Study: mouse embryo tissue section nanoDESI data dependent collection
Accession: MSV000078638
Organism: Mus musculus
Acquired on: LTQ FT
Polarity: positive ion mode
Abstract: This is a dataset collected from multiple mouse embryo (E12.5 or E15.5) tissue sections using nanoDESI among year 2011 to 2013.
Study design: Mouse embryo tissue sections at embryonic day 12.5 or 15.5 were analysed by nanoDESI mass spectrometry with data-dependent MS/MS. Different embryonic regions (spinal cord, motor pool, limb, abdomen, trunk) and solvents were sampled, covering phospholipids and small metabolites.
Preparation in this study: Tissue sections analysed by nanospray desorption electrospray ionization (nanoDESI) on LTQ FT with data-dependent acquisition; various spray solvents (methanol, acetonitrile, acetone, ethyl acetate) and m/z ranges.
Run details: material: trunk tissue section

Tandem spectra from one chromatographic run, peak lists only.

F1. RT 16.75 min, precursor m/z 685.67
283.3526 | 17; 391.0529 | 15;
415.4431 | 15; 421.4704 | 18;
429.2657 | 19; 538.0507 | 21;
538.9658 | 21; 550.0071 | 43;
559.0663 | 24; 584.2592 | 15;
597.0308 | 16; 599.3654 | 24;
599.9819 | 20; 600.8629 | 26;
601.9885 | 31; 616.9891 | 63;
618.0544 | 58; 624.4740 | 16;
625.3702 | 54; 626.2747 | 31;
627.5508 | 100; 638.2603 | 17;
639.0309 | 41; 640.2031 | 22;
641.3272 | 26; 652.6694 | 18;
653.4694 | 29; 656.7526 | 16;
661.3308 | 16; 666.6825 | 30;
667.4541 | 20; 668.5126 | 15;
671.8715 | 30

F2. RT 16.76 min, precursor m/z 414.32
132.1087 | 3; 165.0703 | 2;
170.9307 | 7; 189.0682 | 9;
223.0068 | 2; 223.9412 | 2;
256.9909 | 2; 272.0383 | 2;
277.8138 | 2; 289.1609 | 3;
295.1445 | 7; 301.1285 | 100;
302.1666 | 19; 303.1530 | 3;
323.1641 | 4; 330.1538 | 3;
338.6809 | 2; 345.0391 | 4;
346.0156 | 7; 347.1764 | 2;
351.1984 | 2; 353.1324 | 2;
354.1205 | 2; 355.1456 | 2;
356.0977 | 2; 357.0978 | 3;
365.1282 | 8; 370.1747 | 2;
381.2097 | 3; 382.0753 | 2;
383.2428 | 3; 386.1340 | 2;
395.2281 | 2; 396.4136 | 5;
397.1986 | 13; 397.9605 | 3

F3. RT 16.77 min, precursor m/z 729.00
444.3177 | 7; 524.2101 | 5;
528.3111 | 5; 545.5571 | 12;
548.3777 | 5; 559.6622 | 5;
564.7388 | 6; 576.0479 | 7;
592.1850 | 6; 602.3002 | 5;
609.3483 | 7; 624.3798 | 6;
641.5095 | 6; 643.9299 | 12;
644.9454 | 5; 653.1821 | 13;
654.2711 | 15; 655.3029 | 8;
656.1993 | 7; 659.9006 | 19;
661.0524 | 10; 667.4104 | 8;
668.6089 | 33; 669.5016 | 100;
681.9879 | 14; 684.4507 | 5;
685.2194 | 7; 695.5165 | 7;
696.7745 | 5; 699.1262 | 11;
700.3497 | 36; 701.4717 | 8;
709.6270 | 6; 710.6492 | 9;
720.1857 | 5; 727.4319 | 8

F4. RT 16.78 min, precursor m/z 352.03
181.0655 | 21; 195.0627 | 13;
196.8498 | 14; 202.0265 | 29;
203.1407 | 18; 204.0041 | 20;
206.0588 | 78; 215.0244 | 10;
223.0468 | 100; 224.0464 | 33;
246.0646 | 11; 247.0214 | 12;
263.1823 | 27; 266.8785 | 13;
273.1237 | 13; 275.0907 | 30;
277.1124 | 15; 283.1986 | 43;
284.0815 | 33; 289.7322 | 29;
291.1319 | 24; 292.1675 | 16;
293.1439 | 90; 294.2487 | 31;
295.2059 | 13; 301.0975 | 30;
305.1582 | 11; 306.1333 | 18;
307.1518 | 12; 319.2895 | 42;
320.1458 | 23; 322.0986 | 11;
323.1940 | 17; 333.1693 | 66;
334.0555 | 82; 335.0280 | 39

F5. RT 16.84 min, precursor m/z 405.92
166.0511 | 10; 167.1955 | 7;
171.2065 | 10; 177.0553 | 7;
181.0563 | 22; 213.8891 | 21;
214.9455 | 7; 241.8708 | 8;
250.0498 | 9; 251.9194 | 27;
262.1976 | 11; 269.0430 | 12;
269.8601 | 26; 280.0568 | 100;
291.2661 | 18; 293.2460 | 41;
295.0235 | 7; 304.3188 | 9;
306.1982 | 13; 307.2947 | 12;
321.1133 | 38; 329.3941 | 9;
330.9559 | 27; 337.1481 | 60;
338.0888 | 44; 346.1976 | 18;
347.2722 | 97; 348.4026 | 14;
360.1333 | 15; 361.2270 | 33;
362.2938 | 15; 373.0960 | 24;
374.2053 | 10; 378.2170 | 9;
387.1503 | 62; 388.2764 | 9

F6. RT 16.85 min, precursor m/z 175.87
60.9732 | 1; 70.0514 | 6;
71.9259 | 4; 84.0028 | 3;
107.9859 | 2; 112.1270 | 10;
113.0322 | 1; 114.0685 | 2;
114.9919 | 2; 116.0127 | 60;
128.9849 | 70; 129.9613 | 63;
131.1060 | 3; 132.0394 | 3;
133.1066 | 2; 134.0511 | 6;
140.0396 | 4; 143.0201 | 1;
157.0538 | 78; 158.0300 | 100;
159.1049 | 11

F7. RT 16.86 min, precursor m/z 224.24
68.9627 | 2; 85.9634 | 3;
94.8775 | 1; 102.9510 | 1;
107.8469 | 2; 109.9846 | 2;
111.0650 | 1; 112.1248 | 2;
112.9083 | 1; 125.0882 | 2;
132.8910 | 3; 133.9681 | 2;
134.9619 | 2; 137.1489 | 2;
139.9860 | 8; 163.1164 | 5;
164.2028 | 5; 164.9736 | 28;
166.1047 | 9; 177.0321 | 4;
179.1720 | 2; 180.1290 | 5;
181.0801 | 3; 191.1410 | 24;
192.1026 | 15; 193.2175 | 5;
194.1896 | 4; 195.1306 | 2;
204.1663 | 4; 205.0526 | 10;
205.9352 | 86; 207.1048 | 100;
208.1782 | 3

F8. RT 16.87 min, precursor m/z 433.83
151.0418 | 17; 195.0712 | 7;
261.0589 | 13; 262.1619 | 25;
297.1179 | 7; 297.9958 | 21;
304.0364 | 9; 305.1109 | 6;
308.3240 | 9; 313.1026 | 6;
319.3054 | 5; 321.2396 | 9;
327.9267 | 12; 344.1330 | 8;
345.3027 | 7; 349.0092 | 6;
359.1287 | 37; 360.1810 | 9;
361.2603 | 11; 362.3574 | 5;
365.0702 | 27; 366.0613 | 17;
373.1358 | 15; 374.3292 | 9;
375.3295 | 35; 376.4196 | 8;
387.0445 | 32; 388.0817 | 13;
389.1589 | 6; 401.2442 | 11;
402.3012 | 7; 404.1641 | 19;
405.1890 | 100; 406.2570 | 22;
415.2863 | 25; 416.2333 | 10

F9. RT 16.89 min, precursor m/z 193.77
63.0668 | 2; 95.9862 | 3;
96.8954 | 3; 113.0051 | 5;
125.9396 | 10; 132.0066 | 2;
166.0181 | 100; 176.0566 | 17;
177.1618 | 7; 179.8320 | 4

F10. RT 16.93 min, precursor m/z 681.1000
429.2526 | 9; 545.1208 | 11;
552.1352 | 9; 554.1309 | 9;
555.2065 | 11; 567.5901 | 8;
590.9530 | 8; 595.9513 | 15;
596.9352 | 15; 612.1011 | 18;
613.1369 | 13; 619.4391 | 10;
620.2654 | 19; 621.3775 | 46;
622.4664 | 10; 634.0256 | 19;
635.2841 | 27; 645.0219 | 9;
647.5632 | 15; 648.3522 | 23;
649.5427 | 17; 652.2520 | 26;
653.3723 | 18; 657.6942 | 8;
661.3456 | 19; 662.3922 | 27;
663.4316 | 55; 664.2914 | 12;
679.5269 | 100

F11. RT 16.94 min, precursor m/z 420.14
147.0353 | 3; 221.1436 | 2;
277.0538 | 2; 293.2501 | 6;
294.1452 | 6; 295.0087 | 3;
307.3236 | 2; 315.2344 | 13;
316.2321 | 4; 317.2076 | 2;
321.1462 | 13; 329.1436 | 3;
331.4074 | 2; 332.9706 | 2;
345.1324 | 100; 346.1576 | 17;
347.2422 | 7; 351.0373 | 3;
351.9830 | 3; 359.2195 | 4;
361.3464 | 6; 363.2575 | 3;
373.0945 | 4; 374.0101 | 2;
375.3727 | 4; 377.3259 | 2;
387.2865 | 5; 388.4154 | 2;
389.1460 | 3; 391.1504 | 85;
392.1019 | 53; 393.1571 | 8;
394.1433 | 2; 401.1915 | 7;
402.2357 | 5; 403.2763 | 2

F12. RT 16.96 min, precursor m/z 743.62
287.0260 | 6; 483.1897 | 3;
488.0262 | 4; 493.2059 | 5;
559.2528 | 10; 560.4297 | 5;
571.4135 | 3; 590.4017 | 6;
595.2704 | 3; 597.2844 | 3;
601.5441 | 6; 655.5621 | 4;
658.3725 | 5; 659.0631 | 3;
673.5098 | 3; 674.1942 | 4;
674.9244 | 8; 675.7081 | 4;
676.6383 | 5; 683.2963 | 100;
684.3391 | 27; 685.3394 | 15;
690.4467 | 5; 696.7878 | 9;
697.8348 | 3; 699.3621 | 10;
707.6309 | 3; 710.3396 | 12;
711.3878 | 6; 714.5841 | 5;
715.2220 | 17; 716.3264 | 4;
724.6820 | 5; 725.5035 | 5;
726.4562 | 6; 727.1178 | 5

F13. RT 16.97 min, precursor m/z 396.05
191.1921 | 15; 202.0254 | 16;
203.8366 | 15; 223.1195 | 10;
230.0878 | 13; 231.8920 | 28;
233.0197 | 15; 237.1087 | 12;
249.0164 | 27; 256.9084 | 10;
259.0400 | 11; 270.0341 | 11;
283.1465 | 12; 292.2503 | 12;
293.2818 | 10; 307.2000 | 19;
312.0148 | 9; 321.6983 | 14;
323.0490 | 10; 327.1790 | 56;
328.1031 | 34; 334.1978 | 9;
335.1061 | 47; 336.0756 | 10;
337.1751 | 60; 338.1666 | 17;
349.1737 | 14; 350.1268 | 60;
351.0856 | 12; 359.0889 | 16;
363.1113 | 100; 364.2566 | 45;
365.3957 | 10; 377.3039 | 50;
378.1365 | 26; 379.0286 | 17

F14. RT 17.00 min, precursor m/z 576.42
305.2922 | 3; 332.0622 | 2;
347.2245 | 2; 363.1038 | 3;
391.1177 | 2; 429.1061 | 4;
430.0952 | 5; 434.8622 | 3;
451.2384 | 4; 455.4901 | 2;
461.1273 | 3; 464.0682 | 4;
472.4342 | 3; 487.4417 | 5;
488.3359 | 2; 489.4907 | 3;
501.4104 | 3; 502.3116 | 37;
504.4869 | 2; 507.8419 | 3;
514.3116 | 3; 515.4988 | 7;
516.3245 | 5; 517.2739 | 6;
518.3348 | 4; 529.3620 | 10;
530.3173 | 21; 531.5242 | 3;
532.6310 | 5; 533.2662 | 27;
543.6158 | 15; 544.2849 | 100;
545.2736 | 2; 548.1700 | 2;
557.2919 | 11; 558.2549 | 7

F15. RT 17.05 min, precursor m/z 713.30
429.9625 | 17; 529.4504 | 9;
559.0137 | 6; 565.0551 | 5;
566.0474 | 7; 567.0878 | 6;
570.1136 | 6; 571.5538 | 7;
587.0424 | 12; 599.9547 | 7;
601.1171 | 7; 611.9352 | 5;
615.9364 | 6; 625.4633 | 7;
626.4178 | 8; 627.9336 | 6;
628.9033 | 15; 637.4713 | 5;
643.9977 | 11; 644.9346 | 12;
652.5917 | 32; 653.4042 | 100;
654.3621 | 54; 655.5312 | 21;
656.7084 | 6; 665.9927 | 10;
667.5980 | 7; 668.4903 | 8;
669.3942 | 16; 670.2368 | 8;
671.2164 | 7; 680.1968 | 15;
681.3761 | 9; 694.4807 | 11;
695.3740 | 8; 696.1948 | 8

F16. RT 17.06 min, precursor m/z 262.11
84.9451 | 20; 103.9865 | 6;
104.9637 | 8; 114.8542 | 4;
125.8983 | 7; 127.0728 | 7;
134.8693 | 6; 135.9459 | 29;
137.0394 | 27; 139.1854 | 11;
145.1357 | 16; 148.0422 | 30;
150.0177 | 100; 151.1825 | 9;
158.9127 | 5; 164.1327 | 12;
164.8740 | 17; 168.0696 | 16;
179.1729 | 14; 186.0625 | 3;
191.0899 | 9; 193.0042 | 5;
194.0312 | 47; 200.8628 | 4;
201.9658 | 5; 203.0951 | 31;
204.0581 | 14; 215.9795 | 11;
229.0881 | 22; 233.1397 | 53;
234.0737 | 6; 253.3071 | 23

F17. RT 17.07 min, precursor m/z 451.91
168.9848 | 2; 169.9833 | 3;
222.2569 | 2; 251.1087 | 1;
305.1600 | 2; 327.0046 | 2;
332.8406 | 1; 339.0603 | 1;
347.1879 | 3; 366.9413 | 1;
377.1648 | 27; 378.2593 | 6;
379.2817 | 2; 383.0019 | 2;
384.0548 | 1; 391.2573 | 4;
392.2759 | 2; 393.2382 | 3;
405.1318 | 14; 406.2967 | 3;
408.2223 | 3; 419.1922 | 100;
420.1913 | 18; 433.2726 | 3;
434.2529 | 1

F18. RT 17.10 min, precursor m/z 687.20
503.4044 | 10; 523.2017 | 10;
524.0651 | 15; 539.2318 | 18;
540.1057 | 16; 541.1542 | 8;
544.1097 | 6; 554.9906 | 7;
555.7863 | 12; 558.0331 | 9;
559.0308 | 10; 560.2145 | 11;
561.1950 | 12; 562.2730 | 6;
601.9487 | 10; 610.8395 | 8;
611.8569 | 6; 613.0380 | 8;
617.6887 | 10; 618.5061 | 9;
619.2156 | 7; 625.6464 | 10;
626.5867 | 22; 627.4250 | 100;
628.3796 | 30; 629.4054 | 15;
640.2540 | 9; 641.1765 | 16;
642.3467 | 8; 643.3788 | 12;
653.6149 | 11; 654.5142 | 7;
655.4054 | 15; 667.8365 | 14;
668.7426 | 13; 669.5284 | 12

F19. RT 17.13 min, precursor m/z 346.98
107.9220 | 2; 133.9395 | 2;
149.9849 | 2; 163.9375 | 100;
165.0266 | 3; 166.0087 | 2;
166.9504 | 3; 170.0466 | 1;
191.0311 | 2; 192.0836 | 2;
193.1973 | 2; 194.1963 | 1;
196.9936 | 2; 199.0033 | 2;
200.0091 | 11; 201.1503 | 3;
210.0022 | 2; 211.1562 | 2;
214.0877 | 5; 221.0379 | 8;
222.1349 | 7; 228.1630 | 1;
234.9737 | 4; 239.2106 | 2;
263.0906 | 2; 271.2849 | 1;
276.8771 | 12; 277.8065 | 3;
278.9553 | 4; 286.3123 | 4;
287.7190 | 7; 299.8587 | 1;
303.2688 | 2; 314.3517 | 2;
315.3171 | 3; 328.4092 | 6

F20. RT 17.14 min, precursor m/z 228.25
97.9273 | 1; 130.9242 | 4;
135.9928 | 6; 146.0497 | 9;
152.1898 | 5; 157.0805 | 3;
161.1980 | 15; 168.9956 | 100;
169.8551 | 7; 172.1697 | 2;
182.2197 | 3; 184.0024 | 7;
184.7902 | 2; 194.8060 | 2;
197.2135 | 5; 201.1619 | 12;
210.0469 | 5; 210.9854 | 4

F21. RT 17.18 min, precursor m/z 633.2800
364.0102 | 5; 449.1219 | 9;
469.0807 | 13; 469.9813 | 5;
475.0921 | 4; 485.0437 | 10;
486.0146 | 5; 496.0335 | 7;
505.0920 | 5; 506.9335 | 5;
512.8040 | 5; 519.9882 | 8;
521.0162 | 5; 543.1099 | 6;
544.4037 | 6; 545.7344 | 6;
547.9790 | 11; 548.9474 | 8;
555.8967 | 5; 557.9962 | 9;
560.0190 | 5; 563.9507 | 8;
564.9740 | 10; 571.1007 | 5;
572.1749 | 6; 573.3214 | 100;
574.3351 | 26; 575.2660 | 8;
586.0577 | 9; 587.1306 | 9;
588.4395 | 5; 589.3723 | 12;
590.3893 | 6; 614.3544 | 17;
615.3810 | 7; 616.5610 | 8

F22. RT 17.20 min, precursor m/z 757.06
304.1585 | 3; 479.6855 | 3;
507.4731 | 3; 551.5502 | 4;
572.2696 | 12; 572.9473 | 3;
573.7841 | 5; 574.6055 | 8;
592.9824 | 5; 594.1268 | 3;
595.0795 | 4; 610.3138 | 3;
614.0928 | 4; 627.2424 | 3;
629.0179 | 4; 630.2156 | 4;
631.2501 | 3; 645.2819 | 3;
666.4397 | 3; 669.5463 | 6;
672.9833 | 3; 674.0338 | 3;
685.3488 | 5; 688.1033 | 3;
689.9200 | 3; 695.4495 | 11;
696.5153 | 55; 697.4965 | 100;
698.5692 | 20; 699.8495 | 3;
710.0326 | 5; 713.6698 | 4;
718.4301 | 4; 734.6608 | 3;
737.6914 | 4; 738.9659 | 5

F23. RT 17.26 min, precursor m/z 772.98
223.0686 | 18; 366.0486 | 9;
370.2328 | 8; 390.0902 | 20;
424.9202 | 15; 465.0844 | 11;
531.6760 | 7; 533.8735 | 10;
574.0356 | 17; 611.6213 | 13;
615.1211 | 11; 617.0407 | 8;
618.1868 | 11; 644.2590 | 9;
646.2739 | 24; 658.8286 | 35;
664.4359 | 17; 672.4552 | 11;
682.7900 | 30; 685.2157 | 18;
687.8807 | 25; 689.9624 | 22;
692.1167 | 9; 696.6686 | 12;
704.1172 | 20; 710.8581 | 12;
712.4623 | 85; 713.3918 | 100;
714.8663 | 11; 725.7822 | 21;
727.2784 | 35; 729.1578 | 21;
730.4983 | 7; 740.4020 | 19;
742.6897 | 10; 752.9601 | 8

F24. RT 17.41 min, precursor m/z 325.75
153.0618 | 2; 170.0983 | 3;
177.9569 | 12; 180.8293 | 3;
192.0444 | 2; 193.0475 | 3;
194.0284 | 4; 197.0467 | 4;
206.1031 | 9; 210.1260 | 2;
212.9915 | 4; 214.0678 | 11;
215.0826 | 8; 216.0827 | 4;
228.0032 | 5; 230.2505 | 3;
233.1288 | 5; 237.0280 | 3;
244.0033 | 2; 251.0504 | 4;
252.0978 | 8; 257.0668 | 3;
258.0903 | 3; 263.0638 | 3;
266.0411 | 6; 267.0446 | 7;
268.1461 | 4; 278.8801 | 4;
280.1407 | 9; 281.2093 | 5;
282.9306 | 3; 291.2879 | 4;
294.1094 | 100; 307.2280 | 8;
308.0249 | 5; 309.1332 | 10

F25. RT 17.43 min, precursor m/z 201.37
76.9386 | 2; 94.0505 | 18;
104.9505 | 6; 107.9633 | 7;
140.9474 | 100; 148.8705 | 5;
156.0853 | 4; 158.9981 | 88;
160.1068 | 16; 169.1819 | 8;
174.1131 | 4; 184.0554 | 12

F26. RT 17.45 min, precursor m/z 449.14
166.1086 | 64; 186.0005 | 12;
206.0956 | 19; 277.0816 | 15;
280.2195 | 69; 301.1688 | 18;
305.2355 | 43; 306.3620 | 11;
307.2269 | 14; 317.1788 | 34;
320.1059 | 15; 321.2488 | 11;
323.0970 | 21; 325.3397 | 12;
337.0258 | 49; 343.2337 | 13;
343.9817 | 35; 346.4115 | 25;
350.0197 | 38; 361.1565 | 11;
364.9247 | 15; 374.1977 | 12;
387.3705 | 20; 389.3286 | 48;
390.2809 | 30; 391.3897 | 54;
403.2234 | 14; 404.2470 | 23;
405.3230 | 23; 417.2921 | 31;
419.3134 | 14; 421.2453 | 37;
430.0910 | 67; 431.2397 | 100;
432.2511 | 16; 447.3957 | 29

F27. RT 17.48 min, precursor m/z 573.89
191.0082 | 21; 248.2589 | 11;
283.2328 | 20; 304.9910 | 19;
351.2296 | 10; 390.2349 | 16;
405.0990 | 28; 409.8249 | 18;
411.1957 | 18; 424.4048 | 14;
426.1485 | 43; 428.2714 | 12;
432.2494 | 14; 441.3719 | 13;
453.1254 | 16; 461.4066 | 24;
474.8813 | 56; 483.9619 | 11;
485.4243 | 26; 493.0013 | 13;
498.1782 | 25; 499.3954 | 11;
500.4051 | 11; 511.8709 | 33;
513.3513 | 41; 514.3181 | 29;
527.4515 | 12; 528.5581 | 28;
529.4167 | 23; 530.6498 | 15;
541.4750 | 13; 545.3552 | 100;
546.4370 | 20; 555.0695 | 88;
555.8820 | 81; 556.8454 | 32

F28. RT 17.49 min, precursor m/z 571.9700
223.9778 | 6; 238.2660 | 5;
245.2052 | 5; 267.3058 | 11;
289.3517 | 9; 350.0959 | 6;
352.2056 | 7; 360.9713 | 5;
365.8079 | 8; 389.2434 | 100;
408.1561 | 7; 412.8998 | 6;
430.3351 | 42; 438.9591 | 17;
443.2317 | 7; 447.6997 | 7;
494.9810 | 8; 498.3216 | 13;
499.5061 | 5; 503.7856 | 5;
507.9785 | 5; 510.2162 | 7;
511.0855 | 10; 511.7441 | 8;
513.4218 | 19; 516.9230 | 9;
522.1324 | 9; 525.0833 | 14;
526.4686 | 10; 537.2788 | 5;
539.1761 | 15; 543.1389 | 84;
544.2978 | 50; 545.3357 | 5;
554.3238 | 21; 555.1298 | 11

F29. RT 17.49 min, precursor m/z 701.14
419.1727 | 8; 430.2264 | 6;
451.2072 | 96; 452.3238 | 14;
517.6246 | 8; 532.1420 | 7;
537.0663 | 6; 539.0561 | 8;
552.1093 | 6; 553.3739 | 11;
554.1844 | 17; 555.0422 | 13;
574.1662 | 8; 575.2352 | 7;
576.1728 | 7; 581.4736 | 7;
582.8530 | 6; 597.3383 | 6;
614.5675 | 6; 627.3824 | 25;
629.4528 | 9; 639.4150 | 10;
640.3694 | 39; 641.3910 | 100;
642.4491 | 26; 643.6887 | 6;
655.3459 | 14; 656.4396 | 12;
657.4331 | 6; 668.7441 | 11;
669.4014 | 50; 670.3761 | 9;
671.3307 | 12; 673.3535 | 8;
682.2891 | 10; 683.2791 | 15

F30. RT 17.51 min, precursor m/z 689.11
405.2549 | 6; 505.2924 | 9;
506.1837 | 5; 519.1636 | 5;
520.1860 | 6; 524.9817 | 7;
526.1050 | 9; 527.3624 | 6;
540.2667 | 6; 541.1313 | 15;
542.0847 | 17; 542.9857 | 9;
546.1522 | 5; 552.1790 | 7;
557.0617 | 9; 561.1493 | 6;
562.3352 | 6; 563.2393 | 7;
578.0197 | 8; 599.1250 | 5;
604.1161 | 6; 613.9047 | 5;
620.2399 | 7; 621.2172 | 5;
627.2438 | 7; 628.4587 | 27;
629.2990 | 100; 630.2974 | 31;
641.9059 | 5; 643.7932 | 7;
645.4347 | 7; 655.5045 | 7;
657.8008 | 5; 669.9514 | 15;
670.8522 | 15; 671.6872 | 10
